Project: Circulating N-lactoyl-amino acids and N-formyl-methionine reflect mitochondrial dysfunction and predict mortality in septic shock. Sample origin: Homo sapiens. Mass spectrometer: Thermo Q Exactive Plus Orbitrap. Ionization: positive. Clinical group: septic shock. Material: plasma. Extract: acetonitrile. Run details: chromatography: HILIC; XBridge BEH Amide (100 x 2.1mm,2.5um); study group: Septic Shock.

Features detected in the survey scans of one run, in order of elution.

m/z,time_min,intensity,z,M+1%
552.352,2.90,1.2e5,3,89
138.074,2.90,8.6e4,-,-
230.140,2.90,7.6e4,-,-
475.294,2.90,7.5e4,-,-
293.147,2.92,4.8e5,1,16
132.081,2.92,3.9e5,1,11
171.149,2.92,3.5e5,-,-
117.057,2.92,1.8e5,-,-
516.299,2.92,1.8e5,-,-
270.087,2.92,1.6e5,-,-
523.001,2.92,1.3e5,-,-
162.058,2.92,8.6e4,-,-
297.167,2.92,7.1e4,-,-
509.803,2.92,7.0e4,-,-
230.081,2.92,6.6e4,-,-
414.300,2.94,1.4e6,1,30
305.161,2.94,1.3e6,1,18
493.208,2.94,1.2e6,-,-
187.087,2.94,3.5e5,-,-
146.060,2.94,2.9e5,-,-
452.277,2.94,2.5e5,2,52
516.141,2.94,1.8e5,1,27
144.081,2.94,1.6e5,-,-
187.063,2.94,1.3e5,-,-
537.676,2.94,1.2e5,-,-
194.085,2.94,1.0e5,-,-
142.065,2.94,8.5e4,-,-
531.164,2.94,8.1e4,-,-
143.073,2.94,8.0e4,-,-
246.152,2.94,6.6e4,-,-
168.102,2.96,1.1e6,1,10
518.317,2.96,9.6e5,2,51
150.091,2.96,9.0e5,1,9
718.403,2.96,8.1e5,1,47
496.304,2.96,6.1e5,2,48
540.832,2.96,6.0e5,2,40
247.121,2.96,5.0e5,-,-
247.097,2.96,4.7e5,-,-
467.348,2.96,4.4e5,1,27
143.082,2.96,3.0e5,-,-
170.060,2.96,2.7e5,-,-
245.186,2.96,2.0e5,-,-
130.050,2.96,1.7e5,-,-
508.375,2.96,1.2e5,-,-
477.213,2.96,1.0e5,-,-
100.039,2.96,8.4e4,-,-
127.039,2.96,7.9e4,-,-
480.278,2.96,7.8e4,-,-
288.087,2.96,7.8e4,-,-
203.089,2.96,7.7e4,-,-
211.087,2.96,7.5e4,-,-
554.186,2.96,7.4e4,-,-
465.778,2.96,7.3e4,-,-
495.214,2.96,6.9e4,-,-
281.147,2.96,6.4e4,-,-
472.303,2.98,1.3e6,1,27
137.071,2.98,1.2e6,-,-
270.041,2.98,1.0e6,1,12
479.229,2.98,5.6e5,1,34
120.044,2.98,5.6e5,-,-
474.291,2.98,4.2e5,2,54
166.072,2.98,3.7e5,-,-
356.243,2.98,2.2e5,-,-
180.066,2.98,2.2e5,-,-
247.091,2.98,2.2e5,-,-
230.048,2.98,2.1e5,-,-
197.084,2.98,2.0e5,-,-
105.034,2.98,2.0e5,-,-
719.356,2.98,1.8e5,1,42
415.153,2.98,1.8e5,1,21
256.300,2.98,1.7e5,-,-
582.246,2.98,1.7e5,-,-
278.150,2.98,1.5e5,-,-
617.416,2.98,1.4e5,1,37
517.092,2.98,1.2e5,-,-
166.050,2.98,1.1e5,-,-
181.053,2.98,9.7e4,-,-
346.259,2.98,9.4e4,-,-
187.108,2.98,8.5e4,-,-
247.083,2.98,7.6e4,-,-
829.355,2.98,7.2e4,-,-
259.165,2.98,6.7e4,-,-
383.171,2.98,6.6e4,-,-
286.103,3.00,1.3e6,1,13
308.085,3.00,1.1e6,1,13
321.059,3.00,5.6e5,1,14
195.077,3.00,5.2e5,1,11
112.051,3.00,4.8e5,-,-
551.186,3.00,2.0e5,1,24
185.092,3.00,1.7e5,-,-
359.124,3.00,1.5e5,-,-
386.124,3.00,1.1e5,-,-
265.116,3.00,9.7e4,-,-
567.027,3.00,9.6e4,3,116
754.399,3.00,8.5e4,-,-
581.703,3.00,8.1e4,3,72
188.054,3.00,6.8e4,-,-
205.086,3.00,6.6e4,-,-
292.075,3.00,6.5e4,-,-
531.817,3.00,6.3e4,-,-
